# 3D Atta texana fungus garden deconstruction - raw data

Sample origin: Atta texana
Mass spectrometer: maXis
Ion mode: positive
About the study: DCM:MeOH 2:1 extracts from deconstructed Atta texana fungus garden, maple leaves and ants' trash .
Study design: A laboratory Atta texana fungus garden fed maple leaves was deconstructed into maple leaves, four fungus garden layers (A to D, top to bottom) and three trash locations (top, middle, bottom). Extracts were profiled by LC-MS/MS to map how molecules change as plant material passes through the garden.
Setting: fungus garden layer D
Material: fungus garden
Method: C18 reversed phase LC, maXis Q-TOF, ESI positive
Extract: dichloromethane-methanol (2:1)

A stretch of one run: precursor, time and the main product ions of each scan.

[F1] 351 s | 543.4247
107.0824/14 109.0976/20 121.0983/18 131.0825/16 133.0981/19 135.1135/23 145.1002/22 203.1779/15 435.3613/22 453.3717/100 454.3723/26 471.3835/84 472.3839/24 489.3943/20

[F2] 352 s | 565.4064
107.0798/5 109.0619/5 147.1140/5 159.1144/6 175.1103/6 189.1249/5 193.0805/4 223.1436/6 523.2968/5 525.3246/9 562.3704/4 563.3129/4 563.3585/5 565.4069/100

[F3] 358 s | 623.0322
289.9420/9 331.9518/14 351.9582/10 393.9693/21 413.9768/15 415.9716/15 455.9843/20 457.9848/6 475.9932/25 477.9891/41 540.0048/100 541.0093/13 558.0158/30 623.0310/96

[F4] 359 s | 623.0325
289.9407/8 331.9518/12 351.9575/9 393.9687/22 413.9769/14 415.9719/12 455.9862/24 457.9823/6 475.9923/23 477.9873/40 540.0048/100 541.0085/11 558.0160/29 623.0312/100

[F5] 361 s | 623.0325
289.9415/9 331.9521/13 351.9570/12 393.9692/30 413.9747/15 415.9711/18 455.9880/24 457.9810/8 475.9913/25 477.9889/40 540.0046/100 541.0054/12 558.0153/35 623.0316/88

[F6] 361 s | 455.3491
133.0976/78 135.1142/64 145.0983/66 147.1165/90 149.0922/62 149.1294/79 161.1315/90 163.1457/69 175.1479/64 187.1464/90 189.1595/76 253.1191/100 281.1482/69 393.2829/62

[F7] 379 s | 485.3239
121.0974/77 133.0941/75 135.1153/87 145.0992/69 159.1117/57 161.1263/61 175.1471/100 177.1613/59 189.1234/63 189.1612/88 207.1710/61 319.1341/67 483.3056/55 485.3199/88

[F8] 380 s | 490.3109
123.1152/4 133.0824/21 147.1120/5 177.1105/13 189.1657/5 207.0934/7 219.1717/4 221.1387/5 319.1339/5 471.3438/4 481.2623/4 487.3143/8 488.3325/4 490.3101/100

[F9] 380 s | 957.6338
133.0827/3 134.0851/1 177.1095/2 178.1107/1 191.1722/1 193.1175/1 221.1381/1 457.3592/2 459.3414/1 471.3393/1 497.2857/1 953.6766/1 955.5605/1 957.6346/100

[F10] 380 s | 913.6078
133.0826/1 134.0865/1 177.1097/1 457.3651/2 458.3598/1 459.3442/1 724.4371/1 909.6605/1 910.6505/1 913.6075/100

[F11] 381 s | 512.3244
109.0964/4 133.0826/20 144.0749/4 166.0866/3 177.1085/12 178.1113/3 188.1004/3 189.1604/3 221.1375/6 260.1720/3 261.1800/4 283.1698/5 509.3214/5 512.3216/100

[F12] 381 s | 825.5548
133.0836/1 825.5561/100

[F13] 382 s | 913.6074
133.0830/1 134.0890/1 177.1089/1 457.3669/3 458.3691/1 909.6621/1 913.6070/100

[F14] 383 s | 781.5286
781.5277/100

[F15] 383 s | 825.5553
133.0840/1 825.5551/100

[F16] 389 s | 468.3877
133.0852/11 135.0782/14 147.1145/12 149.0570/100 150.0602/14 163.0727/28 175.1451/11 189.1603/36 217.1562/16 231.1347/12 233.1527/20 235.1677/14 423.3235/36 424.3286/11

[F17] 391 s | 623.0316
289.9399/6 331.9517/11 351.9547/8 353.9544/6 393.9670/21 413.9736/14 415.9704/13 455.9854/19 475.9920/24 477.9865/42 540.0035/100 541.0073/11 558.0141/30 623.0306/85

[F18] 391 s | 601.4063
105.0692/6 109.0959/13 131.0826/7 135.1154/7 147.1127/9 161.1301/8 187.1437/6 189.1228/8 189.1593/6 231.1343/6 459.3415/8 556.2645/7 599.4346/7 601.4047/100

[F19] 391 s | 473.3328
107.0815/95 109.0991/59 119.0818/70 123.1124/70 133.0974/100 145.0982/67 147.1134/93 149.1318/93 161.1314/77 163.1467/66 175.1447/65 187.1452/69 189.1596/95 471.3471/65

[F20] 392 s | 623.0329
289.9416/8 331.9510/16 351.9579/8 393.9696/25 413.9748/14 415.9719/15 455.9860/25 457.9840/6 475.9916/26 477.9894/42 540.0048/100 541.0078/13 558.0146/35 623.0317/98

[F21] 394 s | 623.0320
289.9402/6 331.9514/8 351.9585/7 393.9692/18 413.9745/13 415.9696/12 455.9862/18 457.9815/7 475.9904/22 477.9886/36 540.0047/100 541.0091/12 558.0146/27 623.0312/89

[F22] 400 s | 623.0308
331.9524/11 393.9700/23 413.9752/14 415.9714/13 455.9852/19 475.9926/25 477.9876/35 540.0052/100 541.0082/10 545.2151/10 558.0161/32 605.2366/11 607.2545/21 623.0313/93

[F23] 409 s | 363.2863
95.0830/6 105.0655/11 119.0800/7 133.0967/10 151.1070/6 163.1121/7 173.1285/8 187.1121/6 201.1343/6 211.1470/6 231.0492/6 291.2302/6 305.2007/13 363.2872/100

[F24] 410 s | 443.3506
107.0820/25 109.0984/21 121.0981/32 133.0983/34 135.1153/29 147.1124/35 157.0976/31 159.1163/36 189.1621/38 203.1749/28 217.1543/27 285.1825/31 425.3426/24 443.3481/100

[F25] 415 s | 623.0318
201.1605/10 203.1773/18 331.9533/11 393.9698/19 413.9757/10 415.9725/11 437.3388/9 455.9843/17 475.9930/21 477.9876/34 540.0057/100 541.0090/13 558.0168/30 623.0311/86

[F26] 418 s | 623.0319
331.9520/12 351.9599/9 393.9690/22 413.9775/12 415.9703/12 455.9865/22 475.9930/21 477.9882/39 540.0055/100 541.0083/14 558.0150/29 589.2417/8 607.2549/22 623.0316/80

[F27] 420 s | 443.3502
105.0670/21 107.0814/26 121.0973/20 123.1152/25 133.0984/33 135.1127/28 147.1147/24 149.1292/20 159.1149/22 161.1300/20 175.1071/28 189.1619/21 425.3377/27 443.3482/100

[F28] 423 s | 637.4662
137.1295/6 163.1074/6 177.1629/6 181.1200/100 182.1219/18 183.1357/22 217.1570/8 343.1866/6 361.1975/12 369.2773/5 375.2121/6 407.3293/12 435.3227/8 453.3339/78

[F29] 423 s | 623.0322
287.9469/6 331.9540/11 351.9590/10 393.9688/22 413.9750/15 415.9703/15 455.9861/20 457.9812/6 475.9938/22 477.9888/33 540.0046/100 541.0080/10 558.0164/32 623.0320/86

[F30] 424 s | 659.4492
189.1644/12 222.1064/27 335.1954/10 349.2039/12 377.2063/12 476.2710/34 548.3281/12 589.3552/100 590.3604/27 623.4204/12 641.4482/10 642.4366/12 657.4741/16 659.4476/39

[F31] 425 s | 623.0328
287.9457/5 331.9517/11 351.9568/9 393.9689/21 413.9743/13 415.9716/14 455.9856/18 457.9820/6 475.9917/21 477.9881/34 540.0035/100 541.0075/11 558.0147/30 623.0312/99

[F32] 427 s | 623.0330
289.9426/10 331.9502/14 351.9577/7 393.9699/23 413.9757/12 415.9718/12 455.9888/18 475.9921/22 477.9882/43 478.9881/6 540.0061/100 541.0074/13 558.0165/31 623.0314/100

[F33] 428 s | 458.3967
133.0983/9 135.1132/9 137.1285/7 147.1132/9 149.1295/8 159.1148/11 161.1281/9 163.1454/8 189.1611/12 203.1733/9 207.1723/13 340.2761/11 425.3010/13 458.3970/100

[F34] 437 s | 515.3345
109.0985/36 121.0970/34 123.1154/30 147.1148/31 149.1282/39 161.1286/29 163.1464/34 173.1307/33 187.1455/32 199.1457/32 203.1794/29 215.1385/32 477.3296/34 515.3329/100

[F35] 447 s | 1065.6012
233.1137/4 291.1580/5 457.3722/5 499.3792/5 591.2593/6 607.2576/25 608.2607/8 609.2690/100 610.2744/37 611.2755/9 623.2443/7 1063.6669/8

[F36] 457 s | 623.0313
289.9407/6 331.9519/10 351.9604/11 393.9686/21 395.9647/6 413.9758/17 415.9726/15 455.9866/21 475.9932/22 477.9875/39 540.0059/99 541.0088/13 558.0157/32 623.0319/100

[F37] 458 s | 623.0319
289.9404/7 331.9534/9 351.9573/7 393.9688/19 413.9741/13 415.9702/14 455.9869/17 457.9821/7 475.9939/19 477.9881/35 540.0053/91 541.0097/9 558.0156/28 623.0306/100

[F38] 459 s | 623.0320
289.9426/7 331.9521/14 351.9595/8 393.9700/24 413.9753/16 415.9715/13 455.9886/17 457.9840/8 475.9924/20 477.9890/39 540.0041/100 541.0073/13 558.0149/31 623.0316/97

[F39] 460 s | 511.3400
109.0983/21 135.1141/23 137.1304/10 149.0573/70 149.1301/17 189.0892/28 203.1040/12 205.1926/100 206.1954/16 215.1038/10 229.1196/13 287.2340/11 451.3175/41 452.3206/10

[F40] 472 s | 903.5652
219.1722/57 393.3325/24 439.3579/23 503.2390/16 537.2543/27 538.2599/41 539.2571/14 565.2426/42 566.2461/14 607.2548/23 625.2652/100 626.2706/32 885.5533/17 903.5685/61

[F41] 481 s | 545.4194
437.3393/100 438.3426/68 439.3453/13

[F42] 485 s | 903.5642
503.2448/10 521.2495/9 537.2465/25 538.2535/49 539.2605/12 565.2433/34 566.2487/14 581.2766/11 607.2582/16 625.2635/100 626.2701/38 885.5549/18 886.5565/8 903.5636/58

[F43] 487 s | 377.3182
107.0814/7 142.0755/9 149.1302/9 155.0825/4 157.0982/100 158.1022/10 159.1143/55 171.1140/9 197.1292/8 211.1465/5 251.1761/8 252.1867/4 253.1922/9 377.3166/53

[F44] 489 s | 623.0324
289.9438/8 331.9524/11 351.9588/9 393.9680/21 413.9757/13 415.9711/15 455.9862/18 475.9934/18 477.9881/37 478.9843/6 540.0050/99 541.0059/10 558.0158/34 623.0320/100

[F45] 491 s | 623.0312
289.9387/5 331.9521/13 351.9588/9 393.9684/24 413.9768/15 415.9711/17 455.9849/19 457.9832/7 475.9926/23 477.9875/42 540.0059/100 541.0082/11 558.0153/37 623.0308/89

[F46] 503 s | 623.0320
289.9398/8 331.9505/12 351.9581/7 393.9700/18 413.9732/14 415.9723/12 455.9856/18 475.9914/23 477.9867/38 540.0032/91 541.0082/13 558.0145/30 621.3080/15 623.0302/100

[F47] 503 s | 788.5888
126.0889/14 138.0878/46 184.0710/100 257.2253/29 273.2191/18 274.2512/21 275.2391/17 278.2453/15 290.2443/26 291.2323/14 292.2585/15 300.2864/39 308.2558/19 463.3168/14

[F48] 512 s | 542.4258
97.0619/8 112.0731/6 113.0569/6 122.0560/6 128.0685/10 140.0681/85 141.0529/19 158.0782/100 159.0814/6 176.0890/60 215.1406/6 506.4146/9 524.4273/27 525.4308/8

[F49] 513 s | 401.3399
95.0826/14 107.0823/15 109.0987/11 121.0985/16 123.1138/10 133.0996/11 135.1136/100 149.1306/21 163.1455/40 177.1616/22 191.1779/13 275.2700/72 276.2738/15 401.3395/38

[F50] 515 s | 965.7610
219.1721/100 220.1756/15 233.1873/5 423.3608/10 483.3829/18 484.3852/6

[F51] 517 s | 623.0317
289.9419/7 331.9532/10 351.9593/6 393.9685/22 413.9755/14 415.9722/15 455.9854/18 475.9925/21 477.9888/37 478.9897/6 540.0060/100 541.0082/11 558.0165/32 623.0315/95

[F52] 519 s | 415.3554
95.0833/69 107.0844/45 109.0983/100 123.0778/24 123.1158/26 133.0980/25 135.1133/63 137.1287/30 149.1306/61 163.1458/33 177.1621/29 191.1757/59 195.1359/28 205.1931/53

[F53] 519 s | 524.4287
125.0553/6 169.0457/4 481.3574/6 505.3616/30 506.3639/9 507.3746/6 521.3599/100 522.3613/76 522.6039/5

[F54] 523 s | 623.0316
289.9419/10 331.9534/12 351.9583/10 393.9702/22 413.9760/12 415.9702/12 455.9875/19 457.9846/7 475.9932/20 477.9887/39 540.0065/99 541.0075/11 558.0162/34 623.0331/100

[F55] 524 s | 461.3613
121.0604/5 149.0571/80 150.0603/10 165.0863/5 167.0679/4 177.0522/53 178.0567/5 179.0679/31 180.0708/5 191.1058/6 195.0628/100 196.0663/12 219.0977/14

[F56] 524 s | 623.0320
331.9509/11 351.9572/8 353.9555/5 393.9691/21 413.9760/14 415.9723/14 455.9879/17 457.9814/6 475.9917/20 477.9883/36 540.0052/100 541.0084/11 558.0153/35 623.0323/92

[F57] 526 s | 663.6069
107.0823/21 109.0985/21 121.0980/18 135.1142/21 147.1132/21 161.1299/21 189.1613/71 191.1760/100 203.1760/57 205.1927/32 215.1767/32 217.1926/34 245.2252/19 407.3649/41

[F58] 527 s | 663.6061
107.0823/26 133.0982/23 135.1135/35 147.1143/30 161.1301/21 189.1611/69 191.1765/100 201.1613/22 203.1767/72 205.1926/32 215.1762/30 217.1933/31 245.2246/25 407.3662/40

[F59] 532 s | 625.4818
175.1460/7 189.1609/17 217.1558/10 235.1676/6 271.2045/6 393.9695/4 407.3293/6 477.9887/6 540.0056/16 541.0084/4 558.0164/4 622.0289/100 623.0315/34 625.4828/27

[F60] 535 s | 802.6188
137.0569/17 203.1784/11 231.1697/13 249.1821/27 277.1772/96 279.1925/37 293.2104/20 295.1898/28 593.2720/13 703.5278/25 704.5293/14 721.5420/100 722.5427/64 723.5472/17

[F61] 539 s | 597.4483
411.3598/48 412.3632/13 413.3662/3 443.3476/6 469.3619/3 487.3769/6 488.3808/2 597.4481/100

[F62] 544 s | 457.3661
109.0975/48 119.0844/18 121.1001/33 123.1134/17 125.0917/23 135.1146/27 149.1305/33 163.1423/24 179.1466/21 191.1409/96 205.1922/75 219.2077/43 397.3458/100 398.3481/18

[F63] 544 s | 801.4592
111.1129/8 149.0955/8 165.0885/10 277.1753/8 472.1455/13 492.1742/28 493.1752/10 533.2542/46 534.2570/23 592.2661/43 593.2767/100 594.2782/38 595.2784/10 801.4576/47

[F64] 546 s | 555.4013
97.0992/13 110.0605/12 121.0990/10 135.0742/10 153.0875/12 165.0890/10 175.1457/12 189.1224/16 205.1193/15 287.0891/100 288.0907/24 373.3354/13 538.4119/10 553.3882/48

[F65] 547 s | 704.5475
111.0423/8 125.0587/12 135.0765/6 135.1135/9 173.0927/6 181.1195/100 182.1230/16 205.1181/8 229.1211/6 335.1942/5 345.1630/5 371.3293/8 425.3440/9 702.5204/6

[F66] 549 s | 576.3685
310.0690/100 311.0757/17 576.3693/35

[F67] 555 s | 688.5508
111.0412/8 135.1143/4 163.1097/10 181.1195/100 182.1234/12 183.1353/12 231.0998/8 273.1843/6 283.1666/5 301.1777/48 302.1825/9 319.1884/11 347.1836/4

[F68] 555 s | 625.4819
111.0414/16 163.1094/13 181.1197/69 182.1223/9 183.1344/12 231.0986/9 273.1815/8 283.1673/7 301.1784/41 302.1807/6 477.9933/8 540.0050/12 622.0277/100 623.0323/32

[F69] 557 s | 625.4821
111.0417/10 177.1244/13 181.1207/39 183.1346/12 231.1001/13 273.1844/10 301.1774/34 437.3408/26 438.3426/8 477.9872/9 540.0048/18 558.0146/8 622.0298/100 623.0336/40

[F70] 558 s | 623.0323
211.0919/9 331.9512/14 351.9559/9 393.9676/23 413.9750/11 415.9724/13 437.3391/48 455.9883/21 475.9925/23 477.9863/38 540.0045/100 541.0052/11 558.0155/35 623.0304/98

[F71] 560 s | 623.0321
181.1179/7 331.9500/14 351.9591/11 393.9661/24 413.9728/17 415.9680/15 455.9835/19 457.9799/9 475.9945/28 477.9858/39 540.0051/92 541.0073/13 558.0164/34 623.0315/100

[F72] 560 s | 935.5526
591.2585/100 592.2632/43 593.2645/16 605.2349/24 606.2549/17 607.2502/26 609.2679/44 610.2803/26 621.2291/17 639.2368/41 640.2560/23 917.5468/22 933.5489/25 935.5471/69

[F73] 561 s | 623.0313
289.9405/8 331.9527/13 351.9565/9 393.9684/25 413.9749/18 415.9722/16 455.9864/19 457.9867/7 475.9940/24 477.9888/44 540.0049/100 541.0104/12 558.0148/27 623.0333/99

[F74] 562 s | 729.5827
177.1584/11 189.1612/13 201.1631/10 203.1789/12 217.1556/12 407.3634/9 411.3570/9 421.3452/11 423.3694/10 437.3413/8 438.3285/9 439.3503/13 727.5542/14 729.5868/100

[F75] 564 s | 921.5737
583.2549/9 591.2623/13 609.2701/9 625.2667/100 626.2691/36 627.2714/11 642.2700/14 643.2753/52 644.2794/20 901.5458/15 902.5479/11 903.5587/11 919.5556/18 921.5740/25

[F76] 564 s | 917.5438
533.2552/16 591.2562/48 592.2656/24 593.2690/31 605.2388/36 609.2686/18 623.2477/18 625.2619/100 626.2712/15 643.2769/38 883.5314/17 901.5433/45 902.5515/15 917.5453/15

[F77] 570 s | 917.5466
520.2430/55 533.2518/34 551.2615/34 591.2557/48 592.2605/53 593.2745/100 594.2803/31 605.2352/40 609.2665/35 623.2468/41 775.4015/27 899.5320/27 901.5475/37 917.5475/68

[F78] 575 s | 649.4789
147.0396/2 185.0542/1 200.0779/1 204.1082/10 222.1215/2 243.0950/1 257.1133/2 355.2236/1 468.3563/18 469.3604/8 470.3639/2 646.5076/6 647.5051/2 649.4769/100

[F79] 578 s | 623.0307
289.9451/9 290.9296/8 331.9544/11 393.9676/21 413.9763/12 415.9700/11 455.9908/12 457.9782/7 475.9933/15 477.9878/34 540.0062/100 541.0129/10 558.0176/36 623.0330/87

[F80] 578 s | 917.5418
520.2461/26 551.2653/27 552.2724/19 591.2609/25 592.2665/19 593.2734/28 594.2802/23 623.2479/19 702.3367/16 745.3575/100 746.3581/48 901.5435/22 902.5549/18 917.5430/59

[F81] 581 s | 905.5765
567.2646/45 568.2638/14 593.2715/22 609.2699/16 626.2689/30 627.2814/100 628.2830/45 629.2743/13 631.2537/11 885.5590/15 887.5557/12 901.5349/11 903.5642/20 905.5763/99

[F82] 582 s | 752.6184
267.1912/4 423.3608/26 424.3660/7 437.3397/100 438.3424/31 439.3466/7

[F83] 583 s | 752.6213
151.1124/4 201.1606/4 423.3622/27 424.3665/15 435.3226/5 437.3388/100 438.3444/24 731.5641/10 732.5687/11 749.5756/11 750.5714/12

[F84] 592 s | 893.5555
539.2390/100 540.2418/34 541.2454/6 615.2500/16 893.5515/10

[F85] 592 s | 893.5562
539.2397/100 540.2444/34 541.2467/8 614.2546/4 615.2553/13 616.2609/5 893.5562/14

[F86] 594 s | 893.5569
539.2419/100 540.2438/35 541.2437/6 615.2573/14 616.2615/8 893.5557/12

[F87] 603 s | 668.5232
163.1107/25 179.0713/7 189.1597/8 293.2795/8 313.1792/17 339.1555/11 483.3855/9 539.3707/15 540.3671/8 579.4781/12 605.4551/100 606.4622/36 623.4639/30 624.4686/18

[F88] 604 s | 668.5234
163.1094/28 313.1778/23 339.1577/14 357.1705/6 539.3686/16 540.3789/7 577.4585/9 579.4756/13 580.4799/7 605.4540/100 606.4572/48 607.4629/12 623.4646/35 624.4676/19

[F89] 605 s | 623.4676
163.1107/27 313.1773/34 339.1585/19 393.9732/25 413.9740/20 475.9951/33 477.9869/32 539.3748/26 540.0026/100 541.0053/14 558.0146/40 605.4492/61 606.4573/28 623.4599/15

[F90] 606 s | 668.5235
163.1095/41 179.0636/6 311.1614/8 313.1778/23 339.1585/20 357.1653/6 539.3703/14 577.4564/10 580.4753/6 605.4554/100 606.4558/37 607.4620/10 623.4665/36 624.4680/14

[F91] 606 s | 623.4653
163.1077/24 289.9376/14 313.1793/14 331.9655/14 391.9800/19 393.9711/27 413.9751/24 415.9719/19 455.9843/39 475.9971/27 477.9833/35 540.0016/100 558.0099/29 605.4489/34
